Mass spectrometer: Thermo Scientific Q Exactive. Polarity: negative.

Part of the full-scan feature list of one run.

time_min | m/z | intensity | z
13.69 | 129.067 | 6.3e5 | -
13.69 | 288.066 | 6.0e5 | -
13.69 | 104.002 | 4.8e5 | -
13.69 | 104.070 | 4.6e5 | -
13.69 | 168.027 | 4.4e5 | -
13.69 | 100.040 | 4.1e5 | -
13.69 | 254.078 | 3.3e5 | -
13.69 | 611.144 | 2.5e5 | -
13.69 | 293.099 | 2.4e5 | -
13.69 | 228.036 | 1.8e5 | -
13.69 | 210.088 | 1.6e5 | -
13.69 | 315.081 | 1.5e5 | -
13.69 | 228.099 | 1.5e5 | -
13.72 | 403.148 | 7.4e5 | 1
13.72 | 383.051 | 6.5e5 | 2
13.72 | 766.106 | 4.7e5 | 1
13.72 | 563.178 | 4.2e5 | 1
13.72 | 130.051 | 3.8e5 | -
13.72 | 322.090 | 2.3e5 | -
13.72 | 102.022 | 1.9e5 | -
13.72 | 155.046 | 1.7e5 | -
13.72 | 94.972 | 1.7e5 | -
13.72 | 245.114 | 1.5e5 | -
13.72 | 105.032 | 1.4e5 | -
13.72 | 272.053 | 1.3e5 | -
13.72 | 260.088 | 1.3e5 | -
13.72 | 323.083 | 1.2e5 | -
13.72 | 289.177 | 1.2e5 | -
13.72 | 114.963 | 1.1e5 | -
13.72 | 388.066 | 1.1e5 | -
13.74 | 276.108 | 4.5e5 | -
13.74 | 331.055 | 4.4e5 | -
13.74 | 361.138 | 4.0e5 | -
13.74 | 491.085 | 2.7e5 | -
13.74 | 563.122 | 2.7e5 | -
13.74 | 88.988 | 2.4e5 | -
13.74 | 336.050 | 2.4e5 | -
13.74 | 318.096 | 1.8e5 | -
13.74 | 217.071 | 1.4e5 | -
13.74 | 246.098 | 1.2e5 | -
13.74 | 106.042 | 1.1e5 | -
13.77 | 440.131 | 8.6e5 | 1
13.77 | 244.022 | 6.4e5 | -
13.77 | 289.044 | 3.7e5 | -
13.77 | 292.072 | 3.0e5 | -
13.77 | 135.040 | 1.5e5 | -
13.77 | 609.083 | 1.5e5 | -
13.77 | 211.012 | 1.3e5 | -
13.77 | 114.019 | 1.3e5 | -
13.77 | 134.037 | 1.1e5 | -
13.80 | 184.001 | 8.7e5 | -
13.80 | 414.093 | 7.8e5 | 1
13.80 | 612.093 | 7.1e5 | -
13.80 | 281.978 | 6.4e5 | -
13.80 | 142.051 | 3.6e5 | -
13.80 | 401.528 | 2.1e5 | -
13.80 | 145.050 | 2.1e5 | -
13.80 | 243.098 | 1.7e5 | -
13.80 | 365.051 | 1.2e5 | -
13.80 | 275.028 | 1.1e5 | -
13.80 | 478.087 | 1.1e5 | -
13.80 | 226.102 | 1.1e5 | -
13.83 | 198.017 | 9.5e5 | -
13.83 | 302.533 | 4.7e5 | 2
13.83 | 230.007 | 4.1e5 | -
13.83 | 295.994 | 3.0e5 | -
13.83 | 203.067 | 2.9e5 | -
13.83 | 217.058 | 2.6e5 | -
13.83 | 180.078 | 2.6e5 | -
13.83 | 258.038 | 2.4e5 | -
13.83 | 247.093 | 2.4e5 | -
13.83 | 353.077 | 2.4e5 | -
13.83 | 136.088 | 2.4e5 | -
13.83 | 169.986 | 2.0e5 | -
13.83 | 152.995 | 2.0e5 | -
13.83 | 124.007 | 1.7e5 | -
13.83 | 512.069 | 1.6e5 | -
13.83 | 357.046 | 1.4e5 | -
13.83 | 95.025 | 1.1e5 | -
13.83 | 335.064 | 1.1e5 | -
13.83 | 283.976 | 1.1e5 | -
13.85 | 359.043 | 8.8e5 | -
13.85 | 247.033 | 8.5e5 | -
13.85 | 110.072 | 6.4e5 | -
13.85 | 381.988 | 5.8e5 | -
13.85 | 281.107 | 5.5e5 | -
13.85 | 224.165 | 5.1e5 | 1
13.85 | 342.070 | 4.7e5 | -
13.85 | 112.937 | 4.0e5 | -
13.85 | 297.060 | 3.6e5 | -
13.85 | 155.059 | 3.6e5 | -
13.85 | 442.009 | 3.0e5 | -
13.85 | 410.002 | 3.0e5 | -
13.85 | 365.939 | 2.7e5 | -
13.85 | 137.035 | 2.5e5 | -
13.85 | 479.965 | 2.2e5 | -
13.85 | 204.986 | 2.2e5 | -
13.85 | 243.038 | 2.1e5 | -
13.85 | 136.051 | 2.1e5 | -
13.85 | 145.098 | 1.9e5 | -
